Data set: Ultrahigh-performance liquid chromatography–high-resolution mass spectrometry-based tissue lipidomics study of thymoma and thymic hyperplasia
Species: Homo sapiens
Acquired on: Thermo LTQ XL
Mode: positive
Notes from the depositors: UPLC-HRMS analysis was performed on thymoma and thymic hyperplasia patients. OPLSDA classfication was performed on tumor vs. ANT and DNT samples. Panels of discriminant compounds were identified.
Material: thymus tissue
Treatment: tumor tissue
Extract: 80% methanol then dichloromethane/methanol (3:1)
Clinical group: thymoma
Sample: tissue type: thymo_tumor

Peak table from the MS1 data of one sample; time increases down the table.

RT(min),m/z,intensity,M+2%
14.55,429.404,7.8e4,-
14.55,855.737,2.9e4,17
14.55,832.660,1.7e4,-
14.55,708.610,1.2e4,-
14.55,894.691,1.2e4,-
14.55,134.986,7.6e3,-
14.55,680.579,6.9e3,-
14.55,654.564,6.4e3,-
14.57,740.637,6.2e3,-
14.59,726.637,4.4e4,8
14.59,774.598,2.6e4,13
14.59,522.595,2.5e4,-
14.59,792.667,1.2e4,-
14.59,824.612,1.1e4,-
14.59,698.606,1.1e4,-
14.59,734.627,5.5e3,-
14.61,660.638,2.6e4,-
14.61,437.344,1.7e4,-
14.61,572.486,1.6e4,-
14.61,806.645,6.0e3,-
14.62,766.653,1.6e4,-
14.62,718.595,1.2e4,-
14.64,690.601,5.5e4,-
14.64,718.632,3.5e4,-
14.64,794.684,2.4e4,12
14.64,609.627,2.1e4,-
14.64,638.652,6.1e3,-
14.66,876.679,1.3e4,-
14.66,635.642,6.7e3,-
14.67,532.543,2.1e4,-
14.67,125.107,1.9e4,-
14.67,600.517,8.6e3,-
14.67,750.636,8.5e3,-
14.67,268.299,5.8e3,-
14.67,673.538,5.7e3,-
14.67,573.489,5.4e3,-
14.69,789.683,8.6e4,8
14.69,872.633,1.5e4,17
14.69,679.668,6.0e3,-
14.71,634.611,1.6e4,-
14.71,860.267,1.3e4,52
14.71,820.698,1.2e4,-
14.71,648.626,1.1e4,-
14.71,196.811,8.0e3,-
14.71,223.148,7.6e3,-
14.73,100.111,1.3e4,-
14.74,802.664,1.1e4,-
14.76,550.626,1.5e4,-
14.76,628.548,1.1e4,-
14.76,823.663,8.5e3,-
14.78,871.644,1.3e4,-
14.78,833.707,8.8e3,-
14.78,608.595,7.0e3,-
14.80,904.711,9.6e3,-
14.81,828.682,2.7e4,15
14.81,776.650,1.9e4,-
14.81,640.621,6.5e3,-
14.81,635.499,6.2e3,-
14.81,551.629,5.8e3,-
14.81,732.624,5.7e3,-
14.83,852.682,7.2e4,7
14.83,619.525,3.6e4,-
14.83,667.506,1.7e4,-
14.83,579.532,1.1e4,-
14.83,834.633,8.5e3,-
14.85,680.478,3.8e4,9
14.85,274.274,2.6e4,-
14.85,663.450,6.2e3,-
14.85,812.693,5.9e3,-
14.86,668.617,8.4e4,7
14.86,736.539,5.9e3,-
14.88,656.580,2.5e4,-
14.88,854.697,1.9e4,16
14.88,694.631,8.9e3,-
14.88,724.621,6.8e3,-
14.88,518.454,6.0e3,-
14.90,134.986,8.1e3,-
14.90,824.692,6.3e3,-
14.92,708.510,8.1e4,7
14.92,1136.799,3.2e4,23
14.92,666.601,2.0e4,-
14.93,250.956,4.8e4,-
14.93,580.601,4.3e4,-
14.93,625.658,7.9e3,-
14.93,1153.825,6.7e3,-
14.95,651.674,5.9e4,-
14.95,798.680,4.6e4,9
14.97,844.676,1.9e4,21
14.97,568.564,9.8e3,-
14.97,658.646,6.3e3,-
14.99,744.668,7.5e3,-
14.99,920.705,6.5e3,-
15.00,870.692,2.0e4,-
15.00,956.787,8.9e3,-
15.00,716.637,6.9e3,-
15.00,803.698,6.6e3,-
15.02,103.111,7.1e4,-
15.02,894.691,1.1e4,-
15.02,198.695,6.4e3,-
15.04,630.615,2.8e4,-
15.04,670.609,1.5e4,14
15.04,196.807,1.0e4,-
15.04,880.711,6.1e3,-
15.05,974.746,2.6e4,26
15.05,759.645,2.1e4,-
15.05,756.626,7.5e3,-
15.05,624.234,5.3e3,-
15.07,816.730,2.2e4,-
15.07,816.657,1.7e4,-
15.09,885.661,5.6e4,14
15.09,667.669,5.5e4,6
15.09,837.678,4.6e4,9
15.09,775.269,1.4e4,20
15.09,827.674,1.0e4,-
15.09,674.643,1.0e4,-
15.09,203.927,9.5e3,-
15.09,604.598,7.8e3,-
15.09,828.690,6.1e3,-
15.09,1019.638,6.0e3,-
15.09,815.497,5.5e3,-
15.10,758.642,4.1e4,-
15.10,598.575,2.6e4,-
15.10,730.611,1.6e4,-
15.10,196.808,1.2e4,-
15.10,506.527,1.2e4,-
15.10,953.646,8.4e3,-
15.10,780.668,7.1e3,-
15.12,710.627,1.4e4,-
15.12,565.564,9.3e3,-
15.12,815.616,7.9e3,-
15.12,708.611,7.2e3,-
15.14,682.595,1.2e4,-
15.14,643.632,9.1e3,-
15.15,596.595,3.0e4,-
15.15,268.299,9.8e3,-
15.15,549.570,8.0e3,-
15.15,654.637,5.9e3,-
15.15,828.643,5.6e3,-
15.17,532.543,4.2e4,-
15.17,637.658,1.9e4,-
15.17,746.626,7.5e3,-
15.17,906.727,6.0e3,-
15.17,838.708,5.9e3,-
15.19,802.629,1.6e4,-
15.19,599.578,8.8e3,-
15.19,701.569,7.0e3,-
15.20,906.257,4.8e4,51
15.20,794.683,1.8e4,-
15.20,938.778,6.5e3,-
15.20,896.709,6.0e3,-
15.20,934.286,5.7e3,-
15.22,857.753,1.1e4,-
15.22,822.715,9.5e3,18
15.24,650.642,2.0e4,-
15.24,834.676,1.2e4,-
15.24,597.598,1.2e4,-
15.24,671.574,1.1e4,-
15.24,760.658,9.3e3,-
15.24,768.668,9.0e3,-
15.24,665.689,8.1e3,-
15.24,950.798,5.9e3,-
15.26,710.643,7.3e4,9
15.26,620.631,2.4e4,-
15.26,706.611,2.1e4,-
15.26,367.335,2.1e4,-
15.26,795.688,9.4e3,-
15.26,533.538,8.4e3,-
15.26,369.350,7.7e3,-
15.27,732.626,1.4e4,-
15.27,904.756,1.1e4,-
15.29,874.650,2.8e4,14
15.29,624.626,2.6e4,-
15.29,137.045,2.3e4,-
15.29,663.569,1.7e4,-
15.29,818.717,1.2e4,-
15.29,682.610,7.9e3,-
15.29,119.089,5.3e3,-
15.31,708.627,4.0e4,-
15.31,830.698,2.2e4,-
15.31,930.772,1.3e4,-
15.31,612.554,6.4e3,-
15.33,932.788,2.6e4,-
15.33,958.803,1.5e4,-
15.33,196.813,7.6e3,-
15.34,829.713,4.7e4,23
15.34,813.681,1.3e4,-
15.34,856.712,8.4e3,-
15.34,905.760,7.9e3,-
15.34,718.609,6.1e3,-
15.34,668.652,5.6e3,-
15.36,636.627,4.5e4,8
15.36,880.712,1.3e4,-
15.36,804.681,7.4e3,-
15.36,681.683,6.6e3,-
15.38,715.584,1.1e4,-
15.40,942.809,3.5e4,-
15.40,914.778,3.1e4,-
15.40,888.762,1.5e4,-
15.40,695.537,1.0e4,-
15.40,668.616,7.9e3,-
